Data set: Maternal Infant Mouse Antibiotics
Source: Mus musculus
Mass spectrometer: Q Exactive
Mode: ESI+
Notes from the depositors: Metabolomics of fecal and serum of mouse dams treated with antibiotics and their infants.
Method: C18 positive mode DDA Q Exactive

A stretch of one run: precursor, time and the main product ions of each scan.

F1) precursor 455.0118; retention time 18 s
0-15%:
60.0449, 104.1071, 114.0915, 151.0392, 167.0341, 179.0340, 196.0605, 197.0446, 258.1104, 275.0959
15-50%:
114.8931, 121.0286, 274.0924
50-100%:
112.8959

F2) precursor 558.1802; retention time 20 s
0-15%:
104.1071, 173.0212, 199.0560, 217.0670
50-100%:
62.0605, 198.0528, 216.0635

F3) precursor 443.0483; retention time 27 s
0-15%:
78.0743, 111.9653, 186.9692, 233.9834, 250.9293, 278.0044, 295.0107, 318.1906
15-50%:
174.9690, 198.9691, 210.9690
50-100%:
277.0007

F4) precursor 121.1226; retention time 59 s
0-15%:
58.0738, 61.0402, 70.0130, 79.0182, 79.0546, 84.9599, 105.0337
50-100%:
57.0704

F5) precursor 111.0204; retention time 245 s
0-15%:
57.9354, 68.9826, 86.9929, 87.0042, 100.0247, 105.0034
15-50%:
89.0021, 97.0097, 98.0074
50-100%:
88.0044

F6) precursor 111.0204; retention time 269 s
0-15%:
78.9992, 86.9929, 87.0042, 98.0074, 100.0245, 105.0033
15-50%:
89.0021, 97.0096
50-100%:
88.0044

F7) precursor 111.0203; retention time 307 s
0-15%:
69.0451, 86.9929, 87.0042, 98.9614, 100.0244, 105.0033
15-50%:
89.0021, 97.0097, 98.0074
50-100%:
88.0044

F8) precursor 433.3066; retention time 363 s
0-15%:
99.0805, 119.0856, 172.0883, 226.1229, 241.1420, 250.1233, 286.1440, 298.2183, 342.2069, 343.2101
15-50%:
240.1386, 242.1542, 269.1371
50-100%:
268.1335

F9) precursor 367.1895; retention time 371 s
0-15%:
116.9721, 158.9953, 170.9952, 174.0996, 174.9902, 189.0058, 285.1362, 305.1419, 321.1572
15-50%:
173.0109, 202.0945, 303.1468
50-100%:
173.0963, 201.0912

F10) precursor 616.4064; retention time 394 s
15-50%:
233.0813, 239.0919, 247.0967, 257.0814, 259.0970, 275.0918, 285.0759, 303.0863, 332.1580, 349.1651
50-100%:
279.0867, 297.0973, 331.1545, 339.1079

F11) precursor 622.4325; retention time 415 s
0-15%:
239.1071, 253.1228, 263.1071, 267.1021, 291.1024, 299.1278, 327.1233, 345.1810, 355.1913
15-50%:
282.1211, 310.1160, 383.1859
50-100%:
281.1177, 309.1126

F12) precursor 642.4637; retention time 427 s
0-15%:
57.0705, 71.0860, 187.0755, 215.0708, 217.1227, 236.1367, 245.1180, 264.1314, 289.1435, 299.1497
15-50%:
263.1281, 282.1419
50-100%:
235.1332, 281.1387

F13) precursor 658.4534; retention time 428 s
15-50%:
187.0755, 191.0704, 233.0812, 243.0655, 261.0760, 261.1487, 263.0919, 307.0815, 335.1493, 363.2170
50-100%:
215.0705, 289.1438, 317.1388, 391.2121

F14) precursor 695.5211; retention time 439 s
0-15%:
57.0704, 71.0859, 173.0597, 246.1491, 257.1369, 284.1283, 292.1549, 302.1390, 376.2123
15-50%:
228.1386, 256.1335, 274.1439, 321.1532
50-100%:
320.1497

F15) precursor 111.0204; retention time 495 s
0-15%:
77.9990, 78.9992, 100.0245, 105.0035
15-50%:
87.0042, 89.0021, 97.0097, 98.0074
50-100%:
88.0044
